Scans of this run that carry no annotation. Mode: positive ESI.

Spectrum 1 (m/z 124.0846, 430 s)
124.0863 (1.00),
79.0538 (0.06)

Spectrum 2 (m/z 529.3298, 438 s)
529.3311 (1.00),
366.2723 (0.15),
527.6458 (0.14),
493.3820 (0.11),
188.1022 (0.11),
484.0639 (0.11),
524.2850 (0.11),
215.1768 (0.10),
440.1187 (0.10),
527.2587 (0.10),
241.0463 (0.09),
463.2675 (0.09),
216.9209 (0.09),
177.1160 (0.08)

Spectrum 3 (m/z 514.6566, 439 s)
514.6570 (1.00),
512.9814 (0.14),
349.1222 (0.11),
221.1349 (0.09),
513.1285 (0.09),
89.0611 (0.08),
144.0835 (0.08),
483.3044 (0.08),
421.8004 (0.07),
177.1173 (0.07),
183.0265 (0.07),
151.0274 (0.06),
156.9849 (0.06),
276.1534 (0.06)

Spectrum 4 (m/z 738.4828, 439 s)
738.4781 (1.00),
735.4665 (0.17),
736.4901 (0.14),
123.0410 (0.09),
281.2372 (0.09),
211.0953 (0.08),
559.8082 (0.07),
243.1528 (0.07),
534.3206 (0.07),
203.0657 (0.06),
213.1271 (0.06),
125.0953 (0.06),
135.1038 (0.06),
313.3036 (0.06)

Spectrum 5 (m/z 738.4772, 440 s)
738.4769 (1.00),
735.9940 (0.28),
221.1392 (0.15),
736.4868 (0.14),
735.4157 (0.11),
735.5253 (0.10),
735.4672 (0.09),
608.6558 (0.07),
177.1139 (0.07),
251.0799 (0.06),
574.4669 (0.06),
319.1154 (0.06),
485.3119 (0.06),
117.0839 (0.05)

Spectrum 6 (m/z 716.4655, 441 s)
716.4612 (1.00),
714.4726 (0.06),
177.1126 (0.06),
551.2518 (0.05),
713.9832 (0.05),
155.1175 (0.04),
234.1488 (0.04),
232.1396 (0.04),
309.1845 (0.04),
635.4124 (0.04),
146.0951 (0.03),
712.4816 (0.03),
109.1069 (0.03),
615.3257 (0.03)

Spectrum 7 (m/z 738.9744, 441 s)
738.9818 (1.00),
736.9988 (0.23),
735.4908 (0.21),
221.1354 (0.19),
280.1306 (0.16),
140.9053 (0.14),
470.3546 (0.13),
239.0629 (0.11),
242.0347 (0.11),
133.0874 (0.10),
478.3250 (0.10),
417.3400 (0.09),
492.0006 (0.09),
121.0996 (0.09)

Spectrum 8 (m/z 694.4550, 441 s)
694.4462 (1.00),
221.1414 (0.08),
155.1042 (0.08),
659.5657 (0.06),
355.2761 (0.05),
690.8680 (0.05),
691.9747 (0.05),
184.0713 (0.05),
317.1831 (0.05),
133.0901 (0.05),
233.9472 (0.05),
246.2396 (0.05),
691.2598 (0.05),
691.4540 (0.05)

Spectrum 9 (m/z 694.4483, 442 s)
694.4478 (1.00),
131.0722 (0.07),
276.1497 (0.06),
177.1119 (0.06),
683.9200 (0.05),
683.9571 (0.05),
650.5573 (0.05),
85.1000 (0.05),
421.2429 (0.04),
164.1039 (0.04),
313.3132 (0.04),
355.2762 (0.04),
691.8839 (0.04),
438.2456 (0.04)

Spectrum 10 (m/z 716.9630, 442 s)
716.9633 (1.00),
714.4845 (0.34),
713.9698 (0.23),
714.5566 (0.13),
714.5331 (0.12),
295.1823 (0.11),
309.1909 (0.11),
374.3022 (0.10),
445.2362 (0.10),
599.3431 (0.10),
219.1385 (0.10),
412.9067 (0.09),
221.1332 (0.09),
242.1599 (0.09)

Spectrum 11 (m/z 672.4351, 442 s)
672.4396 (1.00),
669.9556 (0.13),
89.0704 (0.12),
181.1596 (0.09),
670.0383 (0.09),
311.1155 (0.08),
425.1768 (0.07),
355.2796 (0.07),
427.2347 (0.07),
630.3068 (0.07),
669.4792 (0.07),
670.3881 (0.07),
535.3097 (0.07),
121.1053 (0.06)

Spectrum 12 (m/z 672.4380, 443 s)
672.4371 (1.00),
661.9324 (0.10),
669.9554 (0.09),
89.0589 (0.07),
467.3748 (0.07),
283.2404 (0.06),
254.1418 (0.06),
670.4314 (0.06),
265.1660 (0.06),
355.2831 (0.06),
182.9816 (0.05),
593.9679 (0.05),
670.5115 (0.05),
133.0856 (0.05)

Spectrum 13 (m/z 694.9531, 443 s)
694.9544 (1.00),
691.9854 (0.16),
177.1113 (0.15),
662.0107 (0.10),
684.4661 (0.09),
673.4329 (0.08),
193.1170 (0.07),
508.3255 (0.07),
410.8107 (0.07),
693.0446 (0.07),
85.0954 (0.07),
89.0584 (0.07),
153.1624 (0.06),
166.0938 (0.06)

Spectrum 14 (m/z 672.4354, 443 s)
672.4359 (1.00),
669.9402 (0.10),
133.0872 (0.10),
670.4606 (0.09),
252.1008 (0.06),
89.0584 (0.06),
283.2641 (0.05),
655.9860 (0.05),
223.2448 (0.05),
271.2490 (0.04),
191.1306 (0.04),
131.0862 (0.04),
254.1348 (0.04),
298.1555 (0.04)

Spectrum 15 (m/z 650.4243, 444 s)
650.4230 (1.00),
199.1292 (0.08),
89.0591 (0.06),
133.0896 (0.05),
168.1019 (0.05),
648.4438 (0.05),
234.0853 (0.04),
266.1869 (0.04),
243.1476 (0.04),
177.1149 (0.04),
516.3223 (0.04),
642.1306 (0.03),
645.6407 (0.03),
475.2209 (0.03)

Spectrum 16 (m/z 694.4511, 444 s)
694.4547 (1.00),
168.0993 (0.10),
225.1131 (0.09),
393.2425 (0.08),
691.9648 (0.08),
141.1582 (0.08),
692.5010 (0.08),
196.1219 (0.07),
410.3012 (0.07),
133.0862 (0.07),
651.9266 (0.07),
218.9097 (0.06),
414.1277 (0.06),
509.2987 (0.06)

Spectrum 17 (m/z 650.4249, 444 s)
650.4222 (1.00),
177.1116 (0.06),
648.4503 (0.04),
647.9391 (0.04),
221.1415 (0.04),
254.1471 (0.03),
647.4474 (0.03),
261.1441 (0.03),
505.3112 (0.03),
263.1665 (0.02),
429.2673 (0.02),
560.3696 (0.02),
133.0807 (0.02),
527.7845 (0.02)

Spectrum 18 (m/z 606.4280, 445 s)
89.0613 (1.00),
131.0728 (0.94),
603.3877 (0.65),
373.2343 (0.56),
265.1638 (0.51),
589.4598 (0.51),
505.3316 (0.46),
178.1286 (0.41),
307.2350 (0.41),
323.2400 (0.41),
349.1627 (0.41),
312.1745 (0.40),
423.2864 (0.40),
458.2986 (0.40)

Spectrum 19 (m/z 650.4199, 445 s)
650.4183 (1.00),
647.9617 (0.11),
311.7592 (0.08),
647.3862 (0.08),
133.0865 (0.06),
647.4797 (0.05),
243.1496 (0.05),
451.3153 (0.05),
315.2447 (0.04),
639.1061 (0.04),
289.2337 (0.04),
521.3146 (0.04),
142.9719 (0.04),
505.2659 (0.04)

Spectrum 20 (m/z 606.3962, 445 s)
606.3964 (1.00),
604.4532 (0.07),
243.1501 (0.05),
603.4271 (0.05),
497.9660 (0.04),
133.0859 (0.04),
359.2211 (0.04),
99.1168 (0.04),
168.1248 (0.04),
587.3493 (0.04),
303.1280 (0.03),
369.1966 (0.03),
580.3277 (0.03),
125.0937 (0.03)

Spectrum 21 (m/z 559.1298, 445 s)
559.1287 (1.00),
373.0941 (0.20),
301.2052 (0.13),
199.1269 (0.13),
404.0040 (0.11),
453.2979 (0.11),
170.0540 (0.10),
308.1926 (0.10),
213.0319 (0.10),
243.1479 (0.09),
327.1984 (0.09),
284.0537 (0.09),
203.0625 (0.09),
245.2223 (0.08)

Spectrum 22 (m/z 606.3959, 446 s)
606.3987 (1.00),
603.9148 (0.06),
595.3994 (0.05),
595.8911 (0.03),
603.3701 (0.03),
603.3127 (0.03),
227.1409 (0.03),
199.1281 (0.03),
221.1331 (0.03),
333.1865 (0.03),
291.1457 (0.03),
598.5383 (0.03),
133.0838 (0.03),
101.0651 (0.03)

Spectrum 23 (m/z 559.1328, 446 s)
559.1308 (1.00),
301.2207 (0.09),
299.0634 (0.06),
199.0865 (0.05),
287.0144 (0.05),
557.1740 (0.05),
101.0587 (0.05),
261.1638 (0.05),
413.3716 (0.04),
301.0645 (0.04),
474.3157 (0.04),
221.1378 (0.03),
249.2231 (0.03),
326.1828 (0.03)

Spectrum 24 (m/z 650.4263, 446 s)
650.4214 (1.00),
647.4402 (0.13),
647.4144 (0.12),
585.5639 (0.10),
145.0600 (0.10),
199.1167 (0.10),
432.2403 (0.08),
146.0964 (0.08),
155.0649 (0.08),
182.1304 (0.08),
293.0890 (0.08),
572.9606 (0.07),
582.8524 (0.07),
111.1210 (0.07)

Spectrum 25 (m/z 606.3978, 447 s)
606.3951 (1.00),
133.0871 (0.10),
177.1163 (0.08),
604.3950 (0.08),
603.4001 (0.07),
603.9092 (0.06),
595.4127 (0.05),
80.0570 (0.04),
411.3583 (0.04),
220.1107 (0.04),
300.2534 (0.04),
445.0627 (0.03),
573.2881 (0.03),
129.0632 (0.03)

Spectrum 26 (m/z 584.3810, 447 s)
584.3815 (1.00),
89.0611 (0.07),
582.4194 (0.06),
541.0252 (0.05),
581.8733 (0.05),
536.3019 (0.05),
573.4019 (0.04),
283.2726 (0.04),
291.0778 (0.04),
85.0969 (0.04),
177.1162 (0.04),
461.3687 (0.04),
183.0834 (0.04),
168.1058 (0.04)

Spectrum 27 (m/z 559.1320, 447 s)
559.1391 (1.00),
374.1105 (0.11),
199.1221 (0.10),
223.0715 (0.10),
358.0707 (0.09),
516.3501 (0.08),
188.1079 (0.08),
283.0572 (0.08),
556.8505 (0.08),
557.4331 (0.08),
217.0624 (0.07),
301.2149 (0.07),
522.2227 (0.07),
178.1105 (0.07)

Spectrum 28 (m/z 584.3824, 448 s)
584.3829 (1.00),
89.0592 (0.05),
573.8943 (0.05),
298.1919 (0.04),
509.2325 (0.04),
582.4213 (0.04),
133.0850 (0.04),
219.0581 (0.04),
219.1196 (0.04),
503.3038 (0.04),
283.2552 (0.03),
344.9481 (0.03),
177.1002 (0.03),
483.3134 (0.03)

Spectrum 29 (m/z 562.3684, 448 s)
562.3700 (1.00),
559.1329 (0.34),
560.1395 (0.17),
89.0605 (0.08),
559.4282 (0.07),
507.2983 (0.06),
133.0918 (0.04),
256.9489 (0.04),
211.1119 (0.04),
290.1240 (0.04),
335.2218 (0.04),
109.0613 (0.04),
537.8387 (0.04),
187.1296 (0.04)

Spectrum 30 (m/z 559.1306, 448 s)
177.1162 (1.00),
417.2816 (0.80),
322.2411 (0.70),
223.0936 (0.64),
388.7722 (0.64),
253.1288 (0.61),
300.7145 (0.61),
285.0168 (0.59),
557.2617 (0.59),
133.0836 (0.57),
123.1108 (0.55),
89.0562 (0.52),
80.9476 (0.50),
224.0686 (0.50)

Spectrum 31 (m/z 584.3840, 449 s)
584.3808 (1.00),
89.0558 (0.08),
177.0993 (0.08),
573.8878 (0.07),
581.2959 (0.07),
199.1245 (0.06),
515.3538 (0.06),
185.0394 (0.06),
231.1755 (0.06),
230.1335 (0.05),
189.1079 (0.05),
455.2621 (0.05),
561.2985 (0.05),
523.4084 (0.05)

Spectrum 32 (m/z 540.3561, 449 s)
540.3553 (1.00),
537.3707 (0.07),
221.1329 (0.07),
124.0790 (0.06),
199.1264 (0.06),
474.3247 (0.05),
283.2785 (0.05),
290.2217 (0.05),
537.3315 (0.04),
313.2983 (0.04),
537.8685 (0.04),
372.1130 (0.04),
80.9507 (0.03),
333.1920 (0.03)

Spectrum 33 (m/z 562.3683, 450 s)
562.3679 (1.00),
89.0590 (0.06),
215.9860 (0.06),
161.0961 (0.05),
134.0869 (0.05),
177.1030 (0.05),
560.1256 (0.05),
133.0721 (0.04),
187.0887 (0.04),
217.1905 (0.04),
221.1358 (0.04),
258.9993 (0.04),
291.2016 (0.03),
455.8812 (0.03)

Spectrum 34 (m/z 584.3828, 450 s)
584.3810 (1.00),
377.2854 (0.11),
582.3766 (0.10),
208.1247 (0.10),
184.1234 (0.09),
253.0842 (0.08),
137.0070 (0.08),
549.3834 (0.08),
436.7507 (0.07),
141.0801 (0.07),
564.7758 (0.06),
425.3698 (0.06),
449.1108 (0.06),
581.3757 (0.06)

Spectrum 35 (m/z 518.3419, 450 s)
518.3442 (1.00),
133.0859 (0.09),
141.1610 (0.06),
473.2167 (0.05),
320.6751 (0.05),
478.7745 (0.05),
177.1014 (0.04),
310.2210 (0.04),
183.1708 (0.04),
258.9305 (0.04),
287.1763 (0.04),
263.0370 (0.04),
358.3316 (0.04),
516.3678 (0.04)

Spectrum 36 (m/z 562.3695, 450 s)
562.3668 (1.00),
324.0776 (0.06),
536.3021 (0.06),
551.8825 (0.06),
239.1474 (0.06),
559.5280 (0.06),
559.1395 (0.05),
295.1684 (0.05),
326.8252 (0.05),
560.3762 (0.05),
343.7547 (0.05),
544.5202 (0.05),
237.0337 (0.05),
241.0118 (0.05)

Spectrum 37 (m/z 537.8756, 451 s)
89.0599 (1.00),
249.1641 (0.89),
268.9810 (0.86),
84.0930 (0.81),
295.1195 (0.78),
83.0875 (0.75),
177.1075 (0.72),
363.6713 (0.72),
495.3516 (0.72),
508.2930 (0.72),
497.3416 (0.69),
299.0578 (0.67),
528.0779 (0.64),
355.0641 (0.61)

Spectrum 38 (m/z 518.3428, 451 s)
518.3434 (1.00),
190.1167 (0.07),
89.0610 (0.07),
355.1703 (0.07),
155.1010 (0.06),
507.3492 (0.06),
166.0880 (0.05),
479.3223 (0.05),
221.1387 (0.05),
165.0902 (0.04),
333.1925 (0.04),
498.9309 (0.04),
102.0699 (0.04),
405.2857 (0.04)

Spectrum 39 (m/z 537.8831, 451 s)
133.0846 (1.00),
149.0564 (0.62),
529.8625 (0.54),
479.3335 (0.49),
417.2512 (0.44),
299.0679 (0.43),
535.3028 (0.41),
535.3522 (0.41),
526.2939 (0.40),
135.9685 (0.38),
295.0565 (0.38),
371.0783 (0.38),
182.0904 (0.36),
417.2952 (0.36)

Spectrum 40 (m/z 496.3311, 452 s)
496.3311 (1.00),
133.0876 (0.08),
155.1149 (0.05),
221.1427 (0.05),
470.1648 (0.04),
89.0590 (0.04),
461.9337 (0.04),
494.3270 (0.04),
155.1813 (0.04),
135.1157 (0.04),
485.2898 (0.03),
194.0469 (0.03),
185.0407 (0.03),
429.3385 (0.03)

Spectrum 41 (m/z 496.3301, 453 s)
496.3295 (1.00),
187.0880 (0.13),
144.0774 (0.12),
493.3415 (0.11),
80.9470 (0.10),
147.1117 (0.10),
129.0668 (0.10),
457.2956 (0.10),
103.0556 (0.07),
475.0301 (0.07),
133.0798 (0.07),
135.9202 (0.07),
137.0603 (0.07),
164.1128 (0.07)

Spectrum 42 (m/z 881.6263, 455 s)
622.6860 (1.00),
435.2975 (0.80),
284.2965 (0.70),
505.3432 (0.70),
675.9435 (0.70),
406.3306 (0.63),
270.9713 (0.60),
717.3182 (0.60),
757.4594 (0.60),
262.1729 (0.57),
703.2530 (0.57),
879.4924 (0.57),
878.4925 (0.53),
879.6858 (0.53)

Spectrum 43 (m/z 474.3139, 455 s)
474.3180 (1.00),
459.3480 (0.16),
166.0851 (0.13),
472.3658 (0.13),
154.9427 (0.10),
235.1309 (0.10),
250.0702 (0.09),
262.2253 (0.09),
307.1100 (0.09),
133.0835 (0.08),
237.2191 (0.08),
301.0263 (0.08),
319.0928 (0.08),
245.2233 (0.08)

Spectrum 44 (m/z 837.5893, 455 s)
837.5923 (1.00),
833.5596 (0.07),
80.0552 (0.07),
221.1364 (0.06),
396.2112 (0.06),
698.2997 (0.06),
351.2227 (0.05),
182.9633 (0.05),
556.3100 (0.05),
652.5334 (0.05),
218.8560 (0.05),
376.0558 (0.05),
380.9753 (0.05),
233.0759 (0.05)

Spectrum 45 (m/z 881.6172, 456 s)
881.6210 (1.00),
117.0930 (0.09),
380.1340 (0.08),
269.0919 (0.07),
359.1185 (0.06),
611.8160 (0.06),
879.1857 (0.06),
279.0071 (0.06),
612.5079 (0.06),
337.2022 (0.05),
411.2766 (0.05),
614.2086 (0.05),
418.2811 (0.05),
680.4445 (0.05)

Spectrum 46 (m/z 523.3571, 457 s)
523.3637 (1.00),
521.3337 (0.19),
217.1478 (0.08),
487.2346 (0.08),
386.2300 (0.08),
467.3596 (0.08),
521.8151 (0.07),
151.1481 (0.07),
465.3416 (0.06),
520.3085 (0.05),
279.0641 (0.05),
325.2681 (0.05),
239.2378 (0.05),
483.3374 (0.05)

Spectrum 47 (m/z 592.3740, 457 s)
592.3697 (1.00),
589.4100 (0.15),
589.3175 (0.10),
191.1122 (0.08),
589.9122 (0.08),
581.3531 (0.07),
282.0573 (0.06),
569.3205 (0.06),
147.1167 (0.05),
533.3518 (0.05),
213.0312 (0.05),
233.8137 (0.05),
340.8996 (0.05),
441.3817 (0.05)

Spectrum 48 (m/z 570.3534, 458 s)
570.3600 (1.00),
124.0826 (0.09),
507.3001 (0.07),
341.1196 (0.06),
417.3272 (0.06),
179.1168 (0.06),
257.2177 (0.06),
249.0639 (0.05),
424.3203 (0.05),
428.2204 (0.05),
547.7009 (0.05),
480.2498 (0.05),
511.2886 (0.05),
152.0653 (0.04)

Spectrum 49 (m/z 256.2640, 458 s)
256.2650 (1.00),
163.0923 (0.09),
83.0836 (0.08),
159.1132 (0.07),
229.1418 (0.06),
240.2482 (0.06)

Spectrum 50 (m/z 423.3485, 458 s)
423.3468 (1.00),
175.1461 (0.12),
135.0865 (0.12),
407.3601 (0.11),
221.1507 (0.10),
143.0860 (0.10),
222.1602 (0.10),
145.0991 (0.09),
164.0798 (0.09),
164.1438 (0.09),
229.0696 (0.09),
421.2460 (0.09),
397.3618 (0.08),
121.0649 (0.07)

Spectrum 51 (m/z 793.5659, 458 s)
793.5647 (1.00),
184.0762 (0.07),
325.1065 (0.07),
779.0482 (0.07),
551.8870 (0.06),
269.0163 (0.06),
736.5947 (0.06),
387.2203 (0.05),
426.1827 (0.05),
778.7887 (0.05),
155.1441 (0.05),
349.1845 (0.05),
476.9363 (0.05),
658.9347 (0.05)

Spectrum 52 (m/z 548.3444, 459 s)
548.3428 (1.00),
525.2860 (0.06),
177.0685 (0.06),
545.4340 (0.06),
135.0824 (0.05),
348.2204 (0.05),
423.3534 (0.05),
475.2800 (0.04),
494.3169 (0.04),
545.3925 (0.04),
307.0923 (0.04),
545.8586 (0.04),
424.3310 (0.04),
545.3466 (0.04)

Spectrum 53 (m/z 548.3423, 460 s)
548.3430 (1.00),
499.5728 (0.11),
423.3565 (0.09),
390.3375 (0.09),
133.0921 (0.08),
545.4117 (0.07),
265.1654 (0.07),
188.1033 (0.06),
80.9482 (0.06),
145.1081 (0.06),
492.2981 (0.06),
125.0903 (0.06),
147.0794 (0.06),
478.0201 (0.06)

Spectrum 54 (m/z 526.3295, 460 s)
526.3265 (1.00),
134.0729 (0.06),
515.8472 (0.06),
245.1399 (0.06),
102.0688 (0.05),
131.0901 (0.04),
177.1155 (0.04),
296.7001 (0.04),
523.3367 (0.04),
133.0863 (0.04),
523.8279 (0.04),
89.0614 (0.04),
315.2392 (0.04),
424.3250 (0.04)

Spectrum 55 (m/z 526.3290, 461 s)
526.3307 (1.00),
523.3591 (0.06),
162.9039 (0.05),
257.1041 (0.04),
187.1142 (0.04),
487.1939 (0.04),
283.1818 (0.04),
353.1890 (0.04),
459.2665 (0.04),
133.0644 (0.03),
125.0967 (0.03),
371.1761 (0.03),
172.1169 (0.03),
219.1670 (0.03)

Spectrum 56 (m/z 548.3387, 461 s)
548.3459 (1.00),
537.8713 (0.12),
146.0930 (0.09),
533.3337 (0.09),
199.0937 (0.08),
485.3732 (0.08),
511.3094 (0.08),
185.1094 (0.08),
487.1576 (0.08),
327.9570 (0.08),
340.0749 (0.08),
279.0706 (0.07),
96.0892 (0.07),
190.9310 (0.07)

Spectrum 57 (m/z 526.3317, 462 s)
526.3281 (1.00),
89.0598 (0.10),
177.1111 (0.10),
523.4139 (0.10),
523.3468 (0.08),
523.8824 (0.07),
187.0666 (0.07),
133.0841 (0.06),
523.8127 (0.05),
485.3557 (0.05),
516.8378 (0.05),
183.1040 (0.04),
466.3804 (0.04),
523.3079 (0.04)

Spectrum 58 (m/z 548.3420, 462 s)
548.3444 (1.00),
526.9797 (0.13),
231.1739 (0.12),
343.3098 (0.08),
220.9048 (0.07),
546.4058 (0.07),
359.2433 (0.06),
465.3318 (0.06),
217.0905 (0.06),
287.1491 (0.06),
487.2475 (0.05),
335.8676 (0.05),
545.3964 (0.05),
351.9329 (0.05)

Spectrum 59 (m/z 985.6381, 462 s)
985.6365 (1.00),
983.3078 (0.06),
816.3405 (0.06),
981.6828 (0.05),
183.0984 (0.05),
341.1710 (0.05),
497.6808 (0.04),
309.2542 (0.04),
412.9835 (0.04),
500.9685 (0.04),
703.0273 (0.04),
393.0332 (0.03),
481.3206 (0.03),
624.2906 (0.03)

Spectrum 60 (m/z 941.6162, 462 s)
941.6123 (1.00),
938.6522 (0.03),
199.0922 (0.03),
131.0503 (0.03),
199.0326 (0.03),
269.1539 (0.03),
249.1414 (0.02),
380.2042 (0.02),
772.4167 (0.02),
147.0761 (0.02),
417.2318 (0.02),
750.5486 (0.02),
475.0136 (0.02),
485.3691 (0.02)
